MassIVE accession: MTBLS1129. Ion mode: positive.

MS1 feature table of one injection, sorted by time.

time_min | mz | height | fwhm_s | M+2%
4.28 | 88.021 | 2.2e4 | 3 | -
4.28 | 439.162 | 8.1e3 | 4 | -
4.28 | 202.216 | 1.1e4 | 3 | -
4.28 | 391.206 | 5.4e3 | 3 | -
4.28 | 219.896 | 3.4e3 | 4 | -
4.30 | 480.146 | 7.0e3 | 5 | -
4.30 | 424.236 | 4.2e3 | 7 | -
4.30 | 219.899 | 3.6e3 | 6 | -
4.31 | 185.104 | 1.4e4 | 2 | -
4.31 | 277.216 | 1.2e4 | 3 | -
4.31 | 295.226 | 1.0e4 | 3 | -
4.31 | 176.096 | 7.5e3 | 3 | -
4.31 | 194.106 | 1.0e4 | 1 | -
4.31 | 290.074 | 9.9e3 | 6 | -
4.31 | 387.206 | 6.4e3 | 3 | -
4.32 | 163.074 | 3.5e3 | 3 | -
4.32 | 255.010 | 3.9e3 | 14 | -
4.33 | 229.139 | 3.7e3 | 7 | -
4.34 | 301.216 | 3.3e3 | 3 | -
4.34 | 377.229 | 3.1e3 | 3 | -
4.34 | 262.236 | 1.4e4 | 2 | -
4.35 | 100.074 | 4.5e3 | 2 | -
4.36 | 90.526 | 4.2e3 | 119 | -
4.36 | 256.954 | 3.4e3 | 1 | -
4.37 | 815.770 | 3.4e3 | 2 | -
4.38 | 177.949 | 5.1e3 | 3 | -
4.38 | 273.955 | 3.3e3 | 3 | -
4.39 | 245.135 | 5.0e3 | 3 | -
4.39 | 255.013 | 3.3e3 | 4 | -
4.39 | 244.225 | 3.3e3 | 2 | -
4.39 | 323.077 | 3.7e3 | 3 | -
4.40 | 163.074 | 4.5e3 | 3 | -
4.40 | 115.963 | 3.8e3 | 4 | -
4.40 | 323.084 | 3.5e3 | 3 | -
4.40 | 282.903 | 4.0e3 | 11 | -
4.40 | 425.250 | 3.3e3 | 3 | -
4.41 | 177.952 | 5.8e3 | 38 | -
4.41 | 216.098 | 5.4e3 | 2 | -
4.41 | 90.526 | 3.7e3 | 3 | -
4.42 | 218.148 | 5.5e3 | 3 | -
